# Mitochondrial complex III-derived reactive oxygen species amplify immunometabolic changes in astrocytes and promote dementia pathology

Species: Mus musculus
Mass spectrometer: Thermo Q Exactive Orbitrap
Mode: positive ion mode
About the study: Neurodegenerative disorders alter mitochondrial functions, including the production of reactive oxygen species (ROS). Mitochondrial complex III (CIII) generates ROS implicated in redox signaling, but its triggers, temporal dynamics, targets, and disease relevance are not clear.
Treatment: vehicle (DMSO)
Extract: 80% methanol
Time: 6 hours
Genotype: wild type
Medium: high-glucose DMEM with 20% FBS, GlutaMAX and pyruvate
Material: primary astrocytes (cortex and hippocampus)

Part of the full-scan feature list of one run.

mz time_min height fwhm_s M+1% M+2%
155.081 3.82 6.6e4 144 - -
177.113 3.82 5.9e4 34 - -
176.093 3.82 4.8e4 41 - -
206.103 3.82 4.5e4 43 - -
150.066 3.82 4.2e4 58 - -
234.134 3.82 3.9e4 32 - -
145.097 3.89 1.4e5 13 - -
151.098 3.89 1.2e5 32 - -
87.092 3.89 1.0e5 5 - -
126.102 3.89 1.0e5 5 - -
131.081 3.89 9.0e4 70 - -
130.097 3.89 7.2e4 18 - -
143.081 3.89 6.9e4 148 - -
153.113 3.89 5.7e4 5 - -
99.092 3.89 3.9e4 39 - -
120.055 3.91 1.0e5 156 - -
223.117 3.91 8.1e4 34 - -
245.099 3.95 1.0e5 34 - -
302.196 3.95 4.9e4 52 - -
164.093 3.98 6.9e4 38 - -
178.108 3.98 6.4e4 32 - -
157.097 3.98 6.0e4 45 - -
188.092 3.98 6.0e4 32 - -
169.108 3.98 4.9e4 18 - -
240.144 3.98 4.4e4 47 - -
126.066 4.00 1.4e5 47 - -
152.082 4.00 1.4e5 145 - -
181.108 4.08 5.6e4 38 - -
194.103 4.08 4.8e4 34 - -
208.119 4.08 4.7e4 35 - -
144.927 4.13 3.9e4 68 - -
170.073 4.15 9.5e4 19 - -
134.060 4.19 4.3e5 17 7 -
124.076 4.19 9.7e4 24 - -
196.077 4.19 5.5e4 17 - -
214.087 4.21 6.8e4 17 - -
170.088 4.23 9.0e4 19 - -
170.087 4.23 8.5e4 18 - -
170.072 4.23 4.0e4 26 - -
171.078 4.25 4.8e4 15 - -
79.029 4.28 2.5e5 313 - -
589.460 4.38 2.0e5 31 37 -
304.211 4.38 8.0e4 32 - -
86.024 4.40 4.0e4 109 - -
399.027 4.43 1.8e5 24 23 -
272.185 4.43 1.0e5 27 16 -
500.062 4.43 3.9e4 21 - -
478.079 4.43 3.8e4 22 46 -
148.097 4.45 2.5e5 22 7 -
374.170 4.47 8.7e4 75 - -
459.035 4.47 4.2e4 23 - -
168.065 4.47 4.2e4 23 - -
459.085 4.51 1.1e5 22 37 -
440.053 4.51 4.8e4 23 - -
100.039 4.62 7.0e4 135 - -
142.086 4.62 5.7e4 53 - -
85.076 4.66 3.3e5 5 - -
118.122 4.73 6.3e4 20 - -
217.119 4.77 6.8e4 17 - -
244.154 4.86 9.0e4 20 17 -
151.061 4.97 1.1e5 29 - -
283.103 4.97 5.0e4 17 - -
182.033 4.99 7.4e4 183 - -
150.112 5.01 6.2e4 38 - -
160.133 5.17 2.4e5 20 10 -
83.063 5.17 4.4e4 38 - -
85.076 5.19 3.5e5 5 - -
273.059 5.23 6.4e4 18 - -
251.077 5.25 2.2e5 18 10 -
104.107 5.28 9.8e4 26 - -
224.029 5.28 3.9e4 15 - -
102.066 5.30 9.7e4 63 - -
155.092 5.30 8.5e4 11 - -
194.103 5.30 7.1e4 8 - -
220.119 5.30 5.6e4 21 - -
208.119 5.30 5.6e4 12 - -
155.974 5.30 4.7e4 43 - -
238.027 5.32 1.3e5 57 - -
195.005 5.32 4.0e4 55 - -
85.076 5.34 3.3e5 5 - -
114.558 5.41 1.1e5 26 - -
190.050 5.41 5.2e4 20 - -
183.076 5.47 1.9e5 16 9 -
165.045 5.47 4.4e4 34 - -
200.103 5.50 3.6e5 13 8 -
222.084 5.50 9.3e4 14 - -
137.082 5.56 3.5e5 5 - -
172.119 5.56 3.3e5 5 - -
151.098 5.56 2.8e5 5 - -
136.087 5.56 2.3e5 12 - -
154.097 5.56 2.2e5 5 - -
163.098 5.56 2.1e5 6 - -
217.119 5.56 1.9e5 5 - -
193.108 5.56 1.7e5 5 - -
175.098 5.56 1.6e5 5 - -
808.583 5.56 1.5e5 12 - -
139.098 5.56 1.5e5 5 - -
178.108 5.56 1.4e5 5 - -
220.119 5.56 1.4e5 5 - -
168.113 5.56 1.4e5 5 - -
126.102 5.56 1.3e5 5 - -
190.108 5.56 1.3e5 12 - -
130.097 5.56 1.3e5 5 - -
194.104 5.56 1.3e5 5 - -
181.108 5.56 1.2e5 5 - -
192.124 5.56 1.2e5 5 - -
167.092 5.56 1.2e5 5 - -
208.119 5.56 1.2e5 5 - -
138.102 5.56 1.1e5 12 - -
202.108 5.56 1.1e5 5 - -
177.113 5.56 1.1e5 5 - -
123.066 5.56 1.1e5 5 - -
170.092 5.56 1.1e5 13 - -
164.093 5.56 1.0e5 5 - -
206.103 5.56 9.5e4 5 - -
184.108 5.56 9.3e4 5 - -
144.113 5.56 9.1e4 4 - -
196.004 5.56 9.0e4 63 - -
183.124 5.56 8.8e4 5 - -
232.119 5.56 8.5e4 5 - -
165.077 5.56 8.5e4 6 - -
216.124 5.56 8.1e4 5 - -
204.124 5.56 8.1e4 5 - -
209.103 5.56 8.0e4 5 - -
205.108 5.56 7.6e4 12 - -
189.113 5.56 7.6e4 12 - -
234.134 5.56 7.5e4 6 - -
191.092 5.56 7.5e4 5 - -
182.092 5.56 7.4e4 13 - -
259.130 5.56 7.4e4 5 - -
223.119 5.56 7.2e4 5 - -
176.093 5.56 7.1e4 5 - -
219.099 5.56 7.0e4 6 - -
116.082 5.56 7.0e4 12 - -
197.103 5.56 7.0e4 12 - -
222.135 5.56 6.7e4 4 - -
188.093 5.56 6.6e4 6 - -
153.113 5.56 6.5e4 9 - -
218.103 5.56 6.5e4 6 - -
141.077 5.56 6.4e4 8 - -
153.077 5.56 6.0e4 5 - -
229.119 5.56 6.0e4 13 - -
196.119 5.56 6.0e4 14 - -
156.113 5.56 6.0e4 17 - -
142.097 5.56 5.9e4 6 - -
180.113 5.56 5.9e4 12 - -
178.097 5.56 5.7e4 6 - -
236.095 5.56 5.7e4 13 - -
161.082 5.56 5.7e4 12 - -
162.102 5.56 5.6e4 10 - -
236.114 5.56 5.6e4 8 - -
166.108 5.56 5.4e4 6 - -
256.130 5.56 5.1e4 4 - -
214.108 5.56 5.0e4 9 - -
221.103 5.56 4.9e4 14 - -
245.114 5.56 4.9e4 9 - -
250.129 5.56 4.8e4 14 - -
187.097 5.56 4.7e4 12 - -
196.108 5.56 4.7e4 21 - -
246.170 5.56 4.3e4 17 - -
124.050 5.56 3.9e4 41 - -
210.133 5.63 3.0e5 15 - -
276.180 5.63 2.2e5 16 14 -
114.062 5.67 1.8e5 6 - -
149.082 5.67 1.6e5 13 - -
138.066 5.67 1.6e5 5 - -
155.092 5.67 1.6e5 9 - -
217.119 5.67 1.4e5 5 - -
169.108 5.67 1.4e5 5 - -
150.102 5.67 1.3e5 5 - -
145.097 5.67 1.2e5 12 - -
128.082 5.67 1.1e5 6 - -
164.093 5.67 9.8e4 5 - -
156.077 5.67 8.9e4 75 - -
195.088 5.67 7.3e4 18 - -
142.061 5.67 6.0e4 13 - -
127.098 5.67 6.0e4 13 - -
172.108 5.67 5.7e4 17 - -
158.092 5.67 5.5e4 15 - -
113.082 5.67 4.6e4 18 - -
114.060 5.67 4.5e4 22 - -
173.082 5.67 4.2e4 17 - -
177.074 5.73 1.7e5 14 - -
255.093 5.73 4.9e4 15 - -
115.063 5.75 3.9e5 13 7 -
330.165 5.75 5.7e4 14 - -
231.145 5.75 5.4e4 18 - -
148.042 5.75 4.2e4 13 - -
152.022 5.78 1.9e5 14 - -
237.083 5.78 1.0e5 14 - -
249.107 5.78 9.3e4 10 - -
166.072 5.78 7.4e4 13 - -
278.059 5.78 6.8e4 17 - -
228.122 5.78 6.4e4 10 - -
192.102 5.78 4.1e4 19 - -
197.128 5.80 1.2e5 14 - -
206.087 5.86 3.9e4 9 - -
208.119 5.88 4.3e4 10 - -
128.953 5.93 1.8e5 40 - -
225.020 5.93 1.2e5 44 26 30
